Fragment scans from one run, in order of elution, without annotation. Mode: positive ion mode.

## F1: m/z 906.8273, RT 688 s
Product m/z | 158.9607 | 226.9508 | 227.9577 | 294.9339 | 362.9244 | 430.9115 | 498.8902 | 566.8726 | 841.5665 | 841.6288
height | 111 | 999 | 58 | 129 | 357 | 222 | 83 | 42 | 36 | 36

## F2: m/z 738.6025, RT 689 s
Product m/z | 158.9685 | 200.9195 | 226.9311 | 226.9542 | 670.6145 | 671.5118 | 671.6119 | 672.5768 | 672.6341 | 735.4908
height | 48 | 46 | 87 | 333 | 999 | 59 | 414 | 100 | 94 | 46

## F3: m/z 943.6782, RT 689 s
Product m/z | 158.9634 | 226.9051 | 226.9511 | 294.9389 | 343.2081 | 404.9146 | 670.6052 | 940.7089 | 941.6611 | 943.6666
height | 290 | 109 | 999 | 84 | 58 | 50 | 114 | 62 | 66 | 110

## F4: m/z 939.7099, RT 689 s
Product m/z | 158.9630 | 226.9197 | 226.9492 | 343.2275 | 362.9221 | 430.9066 | 670.5986 | 671.6171 | 868.6030 | 939.7034
height | 411 | 235 | 999 | 149 | 249 | 235 | 121 | 159 | 112 | 262

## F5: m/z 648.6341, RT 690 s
Product m/z | 158.9621 | 226.9474 | 243.9161 | 252.2678 | 264.2672 | 265.2717 | 282.2786 | 283.2859 | 630.6096 | 645.5848
height | 51 | 183 | 52 | 139 | 999 | 199 | 129 | 50 | 116 | 66

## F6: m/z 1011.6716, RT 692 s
Product m/z | 158.9611 | 226.9507 | 265.9580 | 362.9278 | 436.9624 | 670.6006 | 940.7102 | 943.6764 | 944.6218 | 944.6905
height | 225 | 999 | 81 | 195 | 60 | 80 | 63 | 211 | 67 | 105

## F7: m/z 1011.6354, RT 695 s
Product m/z | 158.9626 | 226.9518 | 268.9698 | 294.9326 | 365.1169 | 430.9189 | 943.6152 | 943.6773 | 944.6682 | 945.6657
height | 179 | 999 | 74 | 101 | 88 | 103 | 106 | 155 | 190 | 108

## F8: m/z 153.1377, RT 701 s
Product m/z | 96.0791 | 98.0866 | 99.0585 | 111.0930 | 112.1008 | 125.1013 | 153.1398
height | 74 | 53 | 57 | 52 | 85 | 161 | 999

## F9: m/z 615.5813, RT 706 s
Product m/z | 158.9621 | 176.0679 | 226.9370 | 270.1547 | 272.9338 | 289.9439 | 412.1865 | 432.1442 | 615.5806
height | 64 | 43 | 44 | 50 | 51 | 41 | 43 | 41 | 999

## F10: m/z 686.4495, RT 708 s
Product m/z | 158.9504 | 226.9514 | 243.9462 | 348.9915 | 683.5854 | 686.4408
height | 164 | 278 | 96 | 96 | 181 | 999

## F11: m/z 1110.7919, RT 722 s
Product m/z | 158.9598 | 226.9508 | 294.9162 | 294.9396 | 362.8661 | 362.9264 | 430.9080 | 498.8950 | 566.8893 | 702.8865
height | 122 | 656 | 96 | 127 | 103 | 618 | 999 | 273 | 384 | 103

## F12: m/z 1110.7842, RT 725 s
Product m/z | 158.9629 | 226.9524 | 294.9400 | 362.9258 | 430.9179 | 498.9015 | 566.8678 | 566.8958 | 634.8537 | 702.8578
height | 190 | 999 | 160 | 430 | 756 | 325 | 205 | 258 | 148 | 243

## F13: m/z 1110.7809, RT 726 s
Product m/z | 158.9660 | 226.9505 | 294.9221 | 362.9266 | 430.9109 | 498.8505 | 498.9000 | 566.8731 | 634.8564 | 702.8530
height | 224 | 999 | 115 | 420 | 538 | 114 | 344 | 217 | 159 | 199

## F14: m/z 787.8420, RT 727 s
Product m/z | 158.9649 | 184.0565 | 200.9427 | 226.9512 | 243.9401 | 311.9236 | 336.9342 | 362.9301 | 378.9208 | 380.9411
height | 184 | 71 | 164 | 999 | 242 | 81 | 76 | 90 | 98 | 92

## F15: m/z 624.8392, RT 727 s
Product m/z | 158.9607 | 200.9520 | 216.9167 | 226.9514 | 393.9553 | 477.9832 | 540.0034 | 540.9927 | 622.0285 | 623.0333
height | 128 | 248 | 117 | 171 | 69 | 111 | 165 | 65 | 999 | 118

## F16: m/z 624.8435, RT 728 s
Product m/z | 158.9606 | 200.9524 | 216.9209 | 218.9123 | 226.9534 | 393.9726 | 477.9897 | 540.0002 | 622.0322 | 623.0425
height | 104 | 502 | 124 | 85 | 213 | 111 | 89 | 148 | 999 | 186

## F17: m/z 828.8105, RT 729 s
Product m/z | 158.9649 | 184.0735 | 200.9516 | 216.9000 | 216.9237 | 218.9221 | 226.9526 | 294.9385 | 336.9308 | 354.9011
height | 150 | 294 | 431 | 121 | 154 | 128 | 999 | 114 | 229 | 159

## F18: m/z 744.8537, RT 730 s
Product m/z | 107.0774 | 135.0028 | 158.9675 | 164.0055 | 200.9523 | 226.9443 | 270.9801 | 336.9272 | 404.9168 | 558.4858
height | 58 | 125 | 114 | 90 | 999 | 272 | 63 | 374 | 95 | 57

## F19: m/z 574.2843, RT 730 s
Product m/z | 135.0141 | 184.8865 | 200.9545 | 226.9662 | 247.1341 | 371.1537 | 437.1985 | 574.2780
height | 21 | 21 | 44 | 21 | 24 | 26 | 23 | 999

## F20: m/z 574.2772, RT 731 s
Product m/z | 158.9554 | 200.9543 | 216.9197 | 226.9494 | 233.0649 | 252.8678 | 266.1526 | 371.1387 | 556.2727 | 574.2785
height | 17 | 27 | 19 | 28 | 13 | 13 | 13 | 13 | 20 | 999

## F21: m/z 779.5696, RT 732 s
Product m/z | 158.9687 | 200.9500 | 226.9466 | 310.9317 | 574.2788 | 575.2632 | 596.5038 | 597.5107 | 720.5021 | 779.5604
height | 207 | 274 | 462 | 207 | 781 | 207 | 999 | 259 | 400 | 191

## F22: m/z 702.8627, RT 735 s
Product m/z | 158.9637 | 184.0727 | 226.9517 | 227.9559 | 294.9385 | 362.9272 | 430.9141
height | 166 | 41 | 999 | 39 | 40 | 112 | 41

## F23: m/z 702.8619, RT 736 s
Product m/z | 158.9632 | 184.0722 | 226.9507 | 227.9525 | 228.9602 | 294.9358 | 362.9237 | 430.9090
height | 191 | 161 | 999 | 48 | 24 | 48 | 86 | 32

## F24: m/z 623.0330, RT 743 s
Product m/z | 331.9505 | 393.9698 | 413.9767 | 415.9728 | 455.9838 | 475.9940 | 477.9908 | 540.0102 | 558.0164 | 623.0281
height | 154 | 154 | 143 | 112 | 215 | 198 | 419 | 999 | 276 | 743

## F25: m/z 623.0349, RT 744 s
Product m/z | 393.9692 | 413.9791 | 415.9711 | 455.9883 | 457.9911 | 475.9929 | 477.9869 | 540.0054 | 558.0145 | 623.0381
height | 297 | 172 | 137 | 313 | 155 | 343 | 438 | 999 | 369 | 794

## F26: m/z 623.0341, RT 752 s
Product m/z | 393.9675 | 413.9741 | 415.9696 | 455.9888 | 475.9921 | 477.9889 | 540.0058 | 541.0062 | 558.0168 | 623.0362
height | 243 | 146 | 153 | 214 | 242 | 375 | 999 | 123 | 320 | 860

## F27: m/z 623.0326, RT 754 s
Product m/z | 351.9615 | 393.9694 | 413.9818 | 415.9785 | 455.9870 | 475.9936 | 477.9921 | 540.0078 | 558.0178 | 623.0330
height | 149 | 241 | 194 | 156 | 272 | 259 | 439 | 999 | 286 | 949

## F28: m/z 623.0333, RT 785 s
Product m/z | 331.9528 | 393.9702 | 413.9736 | 415.9718 | 455.9852 | 475.9935 | 477.9895 | 540.0070 | 558.0170 | 623.0324
height | 150 | 291 | 141 | 175 | 173 | 230 | 418 | 999 | 403 | 909

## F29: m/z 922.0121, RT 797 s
Product m/z | 172.0393 | 301.1040 | 454.9547 | 644.0051 | 922.0109
height | 53 | 75 | 50 | 78 | 999

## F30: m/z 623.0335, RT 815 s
Product m/z | 331.9552 | 393.9682 | 413.9741 | 415.9747 | 455.9845 | 475.9926 | 477.9889 | 540.0067 | 558.0169 | 623.0312
height | 132 | 211 | 129 | 152 | 204 | 214 | 371 | 999 | 294 | 925

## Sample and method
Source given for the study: animalia
Mass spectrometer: maXis
Preparation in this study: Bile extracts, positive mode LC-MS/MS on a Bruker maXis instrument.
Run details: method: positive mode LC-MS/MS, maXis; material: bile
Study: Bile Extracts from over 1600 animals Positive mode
